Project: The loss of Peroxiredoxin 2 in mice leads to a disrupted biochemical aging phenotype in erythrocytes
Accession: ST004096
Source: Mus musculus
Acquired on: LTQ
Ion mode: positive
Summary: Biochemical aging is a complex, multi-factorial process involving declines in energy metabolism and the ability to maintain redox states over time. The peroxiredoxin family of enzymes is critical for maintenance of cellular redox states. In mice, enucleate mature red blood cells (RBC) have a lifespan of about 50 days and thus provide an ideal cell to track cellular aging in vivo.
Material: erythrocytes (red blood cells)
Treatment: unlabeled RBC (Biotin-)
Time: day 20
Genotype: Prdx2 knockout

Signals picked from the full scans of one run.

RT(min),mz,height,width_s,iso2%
2.80,165.0,3.7e4,11,-
2.80,458.9,1.9e4,2,-
2.80,810.9,1.3e4,9,-
2.81,270.1,1.8e4,2,-
2.81,257.1,1.7e4,3,-
2.82,409.1,1.7e4,8,-
2.82,811.9,1.2e4,2,-
2.82,318.2,1.1e4,3,-
2.82,340.2,5.5e4,2,-
2.82,341.2,2.5e4,2,-
2.82,339.3,2.3e4,2,-
2.82,560.2,2.1e4,2,14
2.82,278.3,1.7e4,4,-
2.82,138.2,1.6e4,11,-
2.82,126.2,1.4e4,4,-
2.82,419.2,1.4e4,7,-
2.82,252.0,1.3e4,6,-
2.83,500.1,2.8e4,3,-
2.83,208.1,2.2e4,12,-
2.84,239.1,2.0e4,13,-
2.84,388.2,8.4e4,2,-
2.85,149.1,6.4e4,13,-
2.85,163.1,3.2e4,12,-
2.85,458.9,2.2e4,2,-
2.85,120.1,1.1e4,10,-
2.86,402.1,7.0e4,2,6
2.86,329.8,2.4e4,8,-
2.86,271.2,1.3e4,10,-
2.86,417.3,3.3e4,12,-
2.86,410.1,2.1e4,9,-
2.86,230.1,1.6e4,9,-
2.86,226.1,1.2e4,10,-
2.86,805.2,1.1e4,3,-
2.86,255.1,1.1e4,10,-
2.87,416.2,1.4e4,2,-
2.87,258.1,1.3e4,5,-
2.88,121.1,4.2e4,11,-
2.89,194.1,4.2e4,3,-
2.89,210.9,4.2e4,3,-
2.89,410.8,4.1e4,1,-
2.89,216.1,2.1e4,9,-
2.89,329.2,1.5e4,11,-
2.89,323.3,1.1e4,6,-
2.90,107.1,1.9e4,12,-
2.91,162.1,2.6e4,25,-
2.91,412.4,2.1e4,8,-
2.91,144.2,1.7e4,14,-
2.91,330.0,1.7e4,3,-
2.91,296.9,1.1e4,5,-
2.92,347.2,1.9e4,4,-
2.92,348.2,1.3e4,2,-
2.93,329.8,2.5e4,15,-
2.94,415.3,2.2e4,2,-
2.95,637.5,6.0e4,2,-
2.95,351.9,2.5e4,2,-
2.95,373.5,1.6e4,3,-
2.95,414.1,1.6e4,2,-
2.95,589.7,1.6e4,2,-
2.95,281.2,1.1e4,5,-
2.95,453.4,1.1e4,1,-
2.96,639.7,5.9e4,2,-
2.96,638.6,5.7e4,2,-
2.96,410.8,3.7e4,2,-
2.96,305.7,2.9e4,2,-
2.96,266.0,2.9e4,2,-
2.96,372.1,1.9e4,3,-
2.96,374.8,1.9e4,3,-
2.96,426.1,1.8e4,14,-
2.96,590.7,1.7e4,3,-
2.96,379.8,1.7e4,2,-
2.96,358.1,1.6e4,2,-
2.96,392.1,1.5e4,10,-
2.96,589.0,1.2e4,4,-
2.96,388.8,1.1e4,5,-
2.96,441.7,1.1e4,2,-
2.96,304.0,3.6e4,2,-
2.96,268.0,2.2e4,3,-
2.96,376.8,2.2e4,2,-
2.96,277.1,1.7e4,2,-
2.96,412.8,1.7e4,5,-
2.96,330.7,1.7e4,8,-
2.96,377.9,1.5e4,1,-
2.96,385.3,1.2e4,2,-
2.96,430.1,1.1e4,2,-
2.96,529.9,1.1e4,2,-
2.97,276.1,1.1e4,4,-
2.97,303.1,1.1e4,2,-
2.98,122.2,1.2e4,13,-
2.99,394.4,7.5e4,4,-
2.99,432.2,7.4e4,1,7
2.99,214.0,6.2e4,3,-
2.99,219.1,3.4e4,3,-
2.99,216.1,2.7e4,5,-
2.99,232.1,2.5e4,3,-
3.00,142.1,7.3e4,2,-
3.00,213.0,4.5e4,2,-
3.00,143.1,3.3e4,25,-
3.00,233.2,2.0e4,11,-
3.00,294.1,1.3e4,2,-
3.00,446.2,6.9e4,2,4
3.00,278.4,1.5e4,3,-
3.00,231.2,1.3e4,4,-
3.01,206.1,3.1e4,13,-
3.02,411.6,5.6e4,19,-
3.02,279.1,3.9e4,34,-
3.02,460.2,1.1e4,2,-
3.02,121.1,3.8e4,26,-
3.02,280.0,2.2e4,5,-
3.02,805.7,1.5e4,4,-
3.02,359.2,1.5e4,3,-
3.02,360.2,1.4e4,3,-
3.03,243.4,1.2e4,4,-
3.05,131.1,2.3e4,47,-
3.05,378.9,1.1e4,3,-
3.07,348.1,1.3e4,3,-
3.08,329.2,1.6e4,7,-
3.09,148.2,4.5e4,34,-
3.09,346.1,1.8e4,4,-
3.09,347.2,1.3e4,3,-
3.09,811.2,1.3e4,8,-
3.10,416.1,2.3e4,2,-
3.10,418.4,1.5e4,21,-
3.12,476.3,6.6e4,2,9
3.12,409.7,1.8e4,7,-
3.12,392.1,1.1e4,3,-
3.12,259.1,1.3e4,3,-
3.13,394.5,7.9e4,4,-
3.13,490.2,4.3e4,2,12
3.13,257.1,1.1e4,10,-
3.14,210.0,7.0e4,3,-
3.14,226.9,4.3e4,3,-
3.14,504.2,1.1e4,2,-
3.15,410.4,3.1e4,8,-
3.15,805.3,1.2e4,4,-
3.16,411.7,4.7e4,5,-
3.17,275.9,7.5e4,2,-
3.17,255.1,3.0e4,3,-
3.17,248.0,2.1e4,2,-
3.17,627.1,1.8e4,2,-
3.18,359.2,3.9e4,2,-
3.18,454.1,3.7e4,2,-
3.18,325.3,2.9e4,4,-
3.18,360.2,2.9e4,2,-
3.18,262.2,2.5e4,2,-
3.18,627.5,2.4e4,3,-
3.18,632.8,2.3e4,2,-
3.18,348.2,2.2e4,2,-
3.18,156.1,1.9e4,4,-
3.18,471.2,1.4e4,2,25
3.18,345.0,1.4e4,3,-
3.18,361.2,1.3e4,2,-
3.18,275.2,1.3e4,4,-
3.18,811.8,1.2e4,2,-
3.18,386.8,1.1e4,2,-
3.19,304.2,3.5e4,2,-
3.19,449.1,2.9e4,3,-
3.19,138.2,3.9e4,6,-
3.19,305.1,1.4e4,3,-
3.20,408.6,1.4e4,5,-
3.20,558.2,1.2e4,2,-
3.21,320.1,1.3e4,2,-
3.21,172.2,5.4e4,5,-
3.21,410.0,2.0e4,5,-
3.22,412.5,1.8e4,4,-
3.23,520.2,5.7e4,2,-
3.23,209.1,2.8e4,21,-
3.23,243.0,2.3e4,3,-
3.23,460.2,1.6e4,2,-
3.24,286.1,1.1e4,10,-
3.24,534.2,3.2e4,2,11
3.24,226.1,2.9e4,3,-
3.24,539.3,1.3e4,3,-
3.25,441.4,1.9e4,3,-
3.26,361.1,7.0e4,2,-
3.26,233.2,2.4e4,18,-
3.26,323.4,1.8e4,5,-
3.26,349.1,1.6e4,2,-
3.26,383.2,1.5e4,3,-
3.27,517.2,2.3e4,2,-
3.27,296.2,1.7e4,2,-
3.27,295.1,1.6e4,3,-
3.27,390.5,1.1e4,2,-
3.28,190.1,2.6e4,34,-
3.28,409.2,1.7e4,2,-
3.30,250.1,1.1e4,34,-
3.31,412.9,1.1e4,3,-
3.31,336.7,1.3e4,8,-
3.31,560.3,1.2e4,3,-
3.31,315.2,1.1e4,3,-
3.32,810.9,2.0e4,9,-
3.34,564.3,4.1e4,2,-
3.34,125.2,1.2e4,22,-
3.34,321.1,1.2e4,3,-
3.35,578.2,2.7e4,2,-
3.35,253.1,1.1e4,18,-
3.36,191.1,2.7e4,35,-
3.36,412.4,1.8e4,12,-
3.36,805.6,1.1e4,16,-
3.37,425.6,1.2e4,3,-
3.38,411.7,5.4e4,5,-
3.38,208.1,3.5e4,13,-
3.38,274.1,1.2e4,11,-
3.39,276.1,1.7e4,2,-
3.39,252.1,1.1e4,13,-
3.41,211.0,3.8e4,3,-
3.41,177.0,3.3e4,34,-
3.41,301.1,2.5e4,2,-
3.41,238.1,1.2e4,6,-
3.41,341.1,1.2e4,3,-
3.41,264.1,1.1e4,11,-
3.42,209.0,3.7e4,15,-
3.42,193.1,1.9e4,29,-
3.43,411.2,6.0e4,9,-
3.43,192.1,4.2e4,3,-
3.43,608.2,4.0e4,2,13
3.43,178.1,3.5e4,22,-
3.43,318.1,1.1e4,5,-
3.43,146.1,3.7e4,3,-
3.43,320.3,1.1e4,5,-
3.44,378.0,4.3e4,2,17
3.44,622.3,2.0e4,2,-
3.44,377.1,1.5e4,2,-
3.44,383.3,1.3e4,2,-
3.45,100.2,3.6e4,48,-
3.45,251.1,2.2e4,35,-
3.46,159.1,3.0e4,8,-
3.46,158.2,2.4e4,8,-
3.46,408.2,1.6e4,3,-
3.46,412.7,1.4e4,3,-
3.47,176.0,4.5e4,6,-
3.47,272.1,1.7e4,5,-
3.48,128.2,2.2e4,4,-
3.48,407.2,1.4e4,3,-
3.48,812.2,1.3e4,6,-
3.51,129.1,4.8e4,36,-
3.51,464.0,4.5e4,2,-
3.51,161.0,3.2e4,46,-
3.51,441.2,1.5e4,3,-
3.51,652.3,3.5e4,2,10
3.51,335.2,2.9e4,2,-
3.51,207.1,2.6e4,17,-
3.51,141.2,2.4e4,6,-
3.52,175.0,4.2e4,34,-
3.52,342.2,2.5e4,1,-
3.52,225.1,1.4e4,29,-
3.53,409.9,2.9e4,2,-
3.53,370.1,1.3e4,4,-
3.53,389.3,1.6e4,3,-
3.54,329.3,3.6e4,2,-
3.54,597.8,3.4e4,3,-
3.54,313.0,2.8e4,6,-
3.54,298.2,2.3e4,3,-
3.54,266.1,2.0e4,3,-
3.54,312.1,1.5e4,3,-
3.54,583.1,1.3e4,2,-
3.54,334.1,1.2e4,2,-
3.55,426.2,5.2e4,3,-
3.55,581.1,4.3e4,2,-
3.55,427.2,3.4e4,3,-
3.55,602.9,3.1e4,2,-
3.55,399.6,3.0e4,4,-
3.55,431.3,2.0e4,3,-
3.55,311.1,1.9e4,2,-
3.55,589.0,1.8e4,3,-
3.55,333.2,1.4e4,2,-
3.55,307.1,1.4e4,7,-
3.55,520.1,1.3e4,2,-
3.55,421.2,1.3e4,3,-
3.55,594.9,9.1e4,2,-
3.55,383.9,8.1e4,3,-
3.55,425.2,6.1e4,3,-
3.55,448.8,4.1e4,4,-
3.55,385.0,4.1e4,3,-
3.55,241.0,4.1e4,3,-
3.55,419.2,3.2e4,2,-
3.55,314.1,3.1e4,4,-
3.55,599.0,2.9e4,2,-
3.55,605.8,2.7e4,2,-
3.55,430.2,1.9e4,3,-
3.55,432.1,1.6e4,3,-
3.55,399.1,1.4e4,4,-
3.55,322.3,1.3e4,4,-
3.55,374.1,1.3e4,2,-
3.55,607.9,1.1e4,3,-
3.55,441.8,1.1e4,2,-
3.56,423.2,8.3e4,2,-
3.56,316.1,5.2e4,2,-
3.56,418.3,4.3e4,6,-
3.56,428.1,2.2e4,2,-
3.56,408.7,2.2e4,6,-
3.56,407.5,1.8e4,4,-
3.56,592.9,1.7e4,3,-
3.56,757.5,1.3e4,4,-
3.56,476.4,1.3e4,4,-
3.56,565.2,1.3e4,3,-
3.56,613.0,1.2e4,4,-
3.57,445.0,8.4e4,3,-
3.57,240.0,8.4e4,3,-
3.57,315.0,8.2e4,3,-
3.57,424.2,5.3e4,4,-
3.57,578.1,4.1e4,1,-
3.57,219.1,4.1e4,3,-
3.57,603.8,4.0e4,2,-
3.57,414.2,3.2e4,4,-
3.57,443.9,2.9e4,3,-
3.57,590.9,2.3e4,3,-
3.57,591.5,1.8e4,3,-
3.57,282.2,1.8e4,2,-
3.57,592.5,1.8e4,4,-
3.57,600.9,1.7e4,2,-
3.57,582.1,1.4e4,3,-
3.57,627.6,1.3e4,3,-
3.57,464.0,7.8e4,3,20
3.57,239.2,4.0e4,6,-
3.57,610.6,3.4e4,3,-
3.57,449.4,2.6e4,4,-
3.57,607.0,2.3e4,4,-
3.57,450.4,2.0e4,3,-
3.57,292.1,1.7e4,8,-
3.57,336.9,1.5e4,5,-
3.57,430.9,1.4e4,2,-
3.57,422.1,1.3e4,2,-
3.57,609.8,1.3e4,3,-
3.57,369.6,1.2e4,2,-
3.57,811.6,1.2e4,2,-
3.58,311.8,4.0e4,2,-
3.58,137.2,3.6e4,11,-
3.58,329.8,3.3e4,5,-
3.58,296.8,3.0e4,3,-
3.58,289.1,2.4e4,2,-
3.58,283.1,2.4e4,6,-
3.58,308.1,1.9e4,3,-
3.58,696.3,1.8e4,2,-
3.58,413.2,1.7e4,3,-
3.58,140.2,1.7e4,2,-
3.58,340.3,1.5e4,2,-
3.58,338.2,1.4e4,5,-
3.58,291.2,1.3e4,2,-
3.58,398.2,1.3e4,8,-
3.58,443.0,1.3e4,3,-
3.58,309.0,1.3e4,6,-
3.59,134.2,7.2e4,4,-
3.59,164.1,5.7e4,76,-
3.59,212.1,5.7e4,2,-
3.59,297.9,3.2e4,3,-
3.59,265.1,2.2e4,3,-
3.59,295.9,2.1e4,4,-
3.59,310.8,1.9e4,2,-
3.59,326.4,1.4e4,3,-
3.59,364.2,3.4e4,2,-
3.59,441.2,1.6e4,3,-
3.59,335.6,1.1e4,3,-
3.61,301.1,1.3e4,5,-
3.62,127.2,5.3e4,13,-
3.62,273.1,3.7e4,2,-
3.62,257.0,2.5e4,3,-
3.62,259.2,2.3e4,3,-
3.62,132.2,2.2e4,55,-
3.62,261.2,1.9e4,3,-
3.62,128.2,1.9e4,23,-
3.62,113.2,1.6e4,6,-
3.62,288.1,1.5e4,3,-
3.62,156.2,1.5e4,7,-
3.62,269.1,1.4e4,16,-
3.62,142.2,1.3e4,14,-
3.62,306.2,1.3e4,5,-
3.62,453.2,1.2e4,5,-
3.62,321.0,1.2e4,4,-
3.62,433.4,1.2e4,2,-
3.62,343.1,4.0e4,2,-
3.62,811.8,2.2e4,3,-
3.62,344.1,1.6e4,4,-
3.62,258.1,1.2e4,4,-
3.62,478.2,1.2e4,3,-
3.62,284.2,1.1e4,4,-
3.63,233.1,2.4e4,8,-
3.64,256.1,2.3e4,6,-
3.65,379.1,4.1e4,2,-
3.65,378.1,3.2e4,3,-
3.65,463.4,1.6e4,2,-
3.65,371.0,1.2e4,2,-
3.65,389.4,1.1e4,7,-
3.66,464.0,7.2e4,2,-
3.66,105.1,2.0e4,16,-
3.66,740.4,1.1e4,2,-
3.66,386.2,2.8e4,2,-
3.66,329.3,2.0e4,6,-
3.67,145.1,2.6e4,9,-
3.67,162.1,2.3e4,12,-
3.67,346.2,1.3e4,2,-
3.68,355.2,1.1e4,11,-
3.68,425.7,1.8e4,3,-
3.69,412.7,1.6e4,7,-
3.70,277.0,1.1e4,4,-
3.71,124.1,8.4e4,73,-
3.71,159.1,2.9e4,22,-
3.71,806.2,1.1e4,5,-
3.71,114.2,6.0e4,90,-
3.71,319.0,3.1e4,2,-
3.71,121.1,2.7e4,21,-
